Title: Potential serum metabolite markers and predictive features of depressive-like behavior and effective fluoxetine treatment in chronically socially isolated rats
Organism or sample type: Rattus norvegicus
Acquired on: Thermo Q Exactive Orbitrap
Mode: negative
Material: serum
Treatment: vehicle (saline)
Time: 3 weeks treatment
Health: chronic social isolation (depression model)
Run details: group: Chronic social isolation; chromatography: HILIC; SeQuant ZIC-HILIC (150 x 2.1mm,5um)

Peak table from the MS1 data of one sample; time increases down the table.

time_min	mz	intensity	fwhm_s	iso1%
21.49	101.025	1.7e5	27	-
21.49	86.000	1.3e5	40	-
21.49	103.953	8.0e3	13	-
21.60	75.009	3.3e5	13	-
21.60	235.926	1.8e5	13	-
21.60	232.932	1.8e4	37	-
21.60	233.930	1.5e4	17	-
21.60	229.937	8.9e3	80	-
21.66	82.946	2.4e4	485	-
21.71	89.015	5.3e4	30	-
21.71	89.008	2.0e4	17	-
21.71	77.016	1.3e4	20	-
21.71	94.040	1.1e4	271	-
21.71	243.913	8.3e3	30	-
21.77	121.006	7.6e3	73	-
21.82	160.843	4.7e5	30	-
21.82	132.869	4.4e5	56	-
21.82	118.905	2.5e5	56	-
21.82	101.025	1.8e5	30	-
21.82	141.869	1.9e4	142	-
21.82	129.937	1.1e4	294	-
21.82	178.816	1.0e4	20	-
21.88	61.988	5.0e5	26	-
21.88	75.009	3.5e5	20	-
21.88	157.873	8.8e4	474	-
21.88	187.043	3.0e4	96	-
21.88	170.945	1.2e4	63	-
21.88	123.021	8.1e3	149	-
21.93	129.057	3.8e5	30	-
21.93	71.014	7.8e4	119	-
21.93	89.035	3.2e4	23	-
21.93	141.057	7.6e3	172	-
21.99	89.016	4.2e4	30	-
21.99	292.987	1.3e4	139	-
21.99	108.047	1.0e4	192	-
21.99	186.046	8.3e3	36	-
21.99	245.875	7.9e3	152	-
22.04	160.843	5.2e5	13	-
22.04	145.052	5.3e4	116	-
22.04	337.013	1.0e4	96	-
